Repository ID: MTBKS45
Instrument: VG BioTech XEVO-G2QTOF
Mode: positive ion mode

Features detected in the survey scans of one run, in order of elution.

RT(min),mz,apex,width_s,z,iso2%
5.77,90.508,3.9e2,1,-,-
5.78,137.989,5.3e2,1,-,-
5.78,139.989,4.0e2,2,-,-
5.79,159.965,3.8e2,3,-,-
5.80,130.007,3.2e2,1,-,-
5.80,113.017,4.0e2,1,-,-
5.81,102.128,3.4e2,2,-,-
5.82,171.147,3.1e2,1,-,-
5.82,90.507,5.6e2,2,-,-
5.82,111.984,3.2e2,3,-,-
5.83,96.962,4.2e2,3,-,-
5.83,110.521,3.9e2,3,-,-
5.84,615.246,6.5e2,3,-,-
5.84,186.987,3.1e2,1,-,-
5.84,171.150,4.1e2,3,-,-
5.84,130.009,3.6e2,3,-,-
5.85,616.253,3.6e2,2,-,-
5.85,285.124,3.5e2,1,-,-
5.85,199.985,3.7e2,1,-,-
5.86,128.953,7.4e2,1,-,-
5.87,199.989,6.3e2,2,-,-
5.87,111.983,3.9e2,1,-,-
5.87,112.521,5.2e2,1,-,-
5.87,159.962,4.2e2,1,-,-
5.88,90.505,4.6e2,1,-,-
5.89,111.523,6.1e2,1,-,-
5.89,90.507,5.2e2,1,-,-
5.90,98.512,4.8e2,1,-,-
5.91,90.507,5.1e2,1,-,-
5.91,111.986,4.1e2,3,-,-
5.91,154.991,5.4e2,5,-,-
5.92,96.962,4.7e2,1,-,-
5.92,158.005,7.4e2,2,-,-
5.92,110.521,4.6e2,2,-,-
5.92,171.994,6.3e2,1,-,-
5.92,98.512,5.4e2,3,-,-
5.93,159.965,4.9e2,1,-,-
5.93,90.510,3.2e2,0,-,-
5.93,147.970,3.1e2,1,-,-
5.93,156.969,3.2e2,1,-,-
5.93,90.504,3.6e2,1,-,-
5.95,113.965,5.4e2,1,-,-
5.95,241.888,3.4e2,1,-,-
5.95,171.998,4.7e2,1,-,-
5.95,171.149,3.8e2,1,-,-
5.96,171.993,6.4e2,6,-,-
5.97,111.985,4.3e2,2,-,-
5.98,112.519,4.1e2,1,-,-
5.98,113.017,3.3e2,1,-,-
5.98,90.505,4.3e2,1,-,-
5.99,199.988,5.8e2,2,-,-
6.01,112.520,3.3e2,1,-,-
6.01,645.294,5.4e2,1,-,-
6.01,156.967,4.2e2,4,-,-
6.01,159.965,4.1e2,3,-,-
6.02,113.017,4.0e2,2,-,-
6.02,98.513,5.1e2,1,-,-
6.03,199.991,3.8e2,1,-,-
6.05,147.972,3.3e2,1,-,-
6.05,199.989,5.2e2,2,-,-
6.06,156.970,4.7e2,1,-,-
6.06,171.150,5.4e2,3,-,-
6.07,102.128,3.1e2,1,-,-
6.07,112.519,3.1e2,1,-,-
6.07,90.502,4.5e2,1,-,-
6.08,90.507,6.2e2,1,-,-
6.08,111.987,3.5e2,1,-,-
6.08,158.004,5.5e2,7,-,-
6.09,171.993,7.0e2,1,-,-
6.09,110.523,3.5e2,1,-,-
6.09,186.983,3.4e2,2,-,-
6.10,98.513,4.1e2,1,-,-
6.10,159.964,5.3e2,1,-,-
6.11,111.985,4.5e2,1,-,-
6.13,130.010,3.1e2,1,-,-
6.14,90.507,6.2e2,3,-,-
6.15,199.989,5.5e2,3,-,-
6.15,279.094,3.4e2,0,1,-
6.15,89.501,3.1e2,1,-,-
6.15,109.023,4.9e2,0,-,-
6.15,111.987,3.2e2,1,-,-
6.15,112.520,4.9e2,1,-,-
6.15,171.149,4.0e2,1,-,-
6.16,96.964,3.9e2,1,-,-
6.16,137.988,4.8e2,3,-,-
6.17,90.503,3.7e2,2,-,-
6.17,98.513,3.6e2,1,-,-
6.18,90.508,5.3e2,2,-,-
6.18,163.041,3.4e2,2,-,-
6.20,91.505,3.5e2,1,-,-
6.21,156.966,4.1e2,5,-,-
6.21,110.522,3.4e2,1,-,-
6.21,112.519,3.9e2,1,-,-
6.22,141.984,3.6e2,1,-,-
6.26,186.981,4.1e2,2,-,-
6.26,158.003,6.0e2,6,-,-
6.26,130.010,3.1e2,3,-,-
6.27,159.964,4.7e2,3,-,-
6.27,98.513,4.5e2,1,-,-
6.27,241.885,3.7e2,1,-,-
6.28,226.181,6.9e2,4,-,-
6.28,141.984,3.5e2,1,-,-
6.28,113.017,5.3e2,1,-,-
6.29,139.988,6.0e2,7,-,-
6.29,113.964,5.9e2,6,-,-
6.30,110.522,4.4e2,1,-,-
6.30,112.521,4.1e2,1,-,-
6.30,159.967,4.0e2,1,-,-
6.31,112.518,3.2e2,0,-,-
6.32,112.520,4.0e2,1,-,-
6.33,96.962,5.5e2,1,-,-
6.33,113.017,3.8e2,3,-,-
6.34,111.985,3.3e2,2,-,-
6.34,199.989,6.2e2,9,-,-
6.34,139.992,3.6e2,1,-,-
6.34,90.504,4.2e2,1,-,-
6.35,158.003,4.6e2,4,-,-
6.36,90.507,6.4e2,1,-,-
6.36,171.993,5.5e2,6,-,-
6.36,201.977,3.4e2,1,-,-
6.36,140.994,3.2e2,2,-,-
6.37,139.989,6.7e2,2,-,-
6.37,98.513,4.3e2,1,-,-
6.37,89.508,6.7e2,2,-,-
6.37,184.986,7.5e2,7,-,-
6.37,111.522,6.6e2,2,-,-
6.38,112.520,6.3e2,1,-,-
6.38,91.504,4.5e2,1,-,-
6.39,156.967,4.5e2,1,-,-
6.39,171.150,4.4e2,1,-,-
6.40,139.991,4.7e2,0,-,-
6.40,113.018,5.4e2,1,-,-
6.40,171.995,4.5e2,1,-,-
6.41,241.884,3.5e2,1,-,-
6.41,171.151,4.2e2,2,-,-
6.42,98.513,4.5e2,1,-,-
6.42,184.984,7.4e2,3,-,-
6.42,171.994,6.2e2,1,-,-
6.42,153.012,3.5e2,1,-,-
6.43,110.522,5.8e2,3,-,-
6.43,89.502,4.3e2,1,-,-
6.43,241.885,3.3e2,1,-,-
6.43,159.963,3.3e2,1,-,-
6.44,116.070,6.9e2,1,-,-
6.45,140.996,3.1e2,2,-,-
6.45,154.991,6.4e2,3,-,-
6.46,154.993,5.8e2,1,-,-
6.46,137.989,5.5e2,1,-,-
6.46,90.509,4.4e2,2,-,-
6.46,158.003,4.3e2,1,-,-
6.46,91.502,3.9e2,1,-,-
6.46,171.149,3.9e2,1,-,-
6.46,90.500,3.5e2,1,-,-
6.46,113.017,3.6e2,1,-,-
6.47,102.129,3.5e2,1,-,-
6.47,186.982,3.5e2,2,-,-
6.48,128.953,7.2e2,1,-,-
6.48,137.986,3.5e2,1,-,-
6.49,111.522,6.5e2,2,-,-
6.49,141.984,4.4e2,1,-,-
6.49,182.962,4.0e2,1,-,-
6.49,111.984,3.6e2,1,-,-
6.49,113.964,6.0e2,4,-,-
6.50,258.887,3.3e2,1,-,-
6.50,90.502,3.1e2,1,-,-
6.50,90.508,5.1e2,2,-,-
6.50,110.521,4.0e2,2,-,-
6.50,436.236,3.4e2,1,-,-
6.50,199.990,6.1e2,1,-,-
6.50,241.886,3.6e2,1,-,-
6.51,112.519,4.2e2,3,-,-
6.51,91.503,3.4e2,1,-,-
6.51,156.967,4.3e2,4,-,-
6.52,141.982,3.4e2,2,-,-
6.52,279.091,3.1e2,3,-,-
6.53,436.233,3.9e2,1,1,-
6.53,159.965,4.4e2,5,-,-
6.53,90.505,7.3e2,2,-,-
6.53,171.993,7.1e2,7,-,-
6.54,139.990,4.6e2,1,-,-
6.54,199.988,5.3e2,3,-,-
6.54,110.520,5.3e2,1,-,-
6.55,111.986,3.3e2,2,-,-
6.55,113.017,4.2e2,4,-,-
6.55,201.977,3.4e2,1,-,-
6.55,241.887,3.1e2,1,-,-
6.56,91.504,3.3e2,1,-,-
6.57,141.984,3.3e2,3,-,-
6.58,102.127,3.4e2,1,-,-
6.60,111.517,3.1e2,1,-,-
6.61,158.003,6.2e2,2,-,-
6.61,111.986,3.8e2,1,-,-
6.61,110.521,4.5e2,2,-,-
6.61,96.961,4.0e2,3,-,-
6.62,113.965,4.5e2,1,-,-
6.62,139.986,4.0e2,1,-,-
6.62,186.985,3.3e2,1,-,-
6.63,186.981,3.8e2,2,-,-
6.64,91.504,3.3e2,1,-,-
6.64,158.005,5.0e2,1,-,-
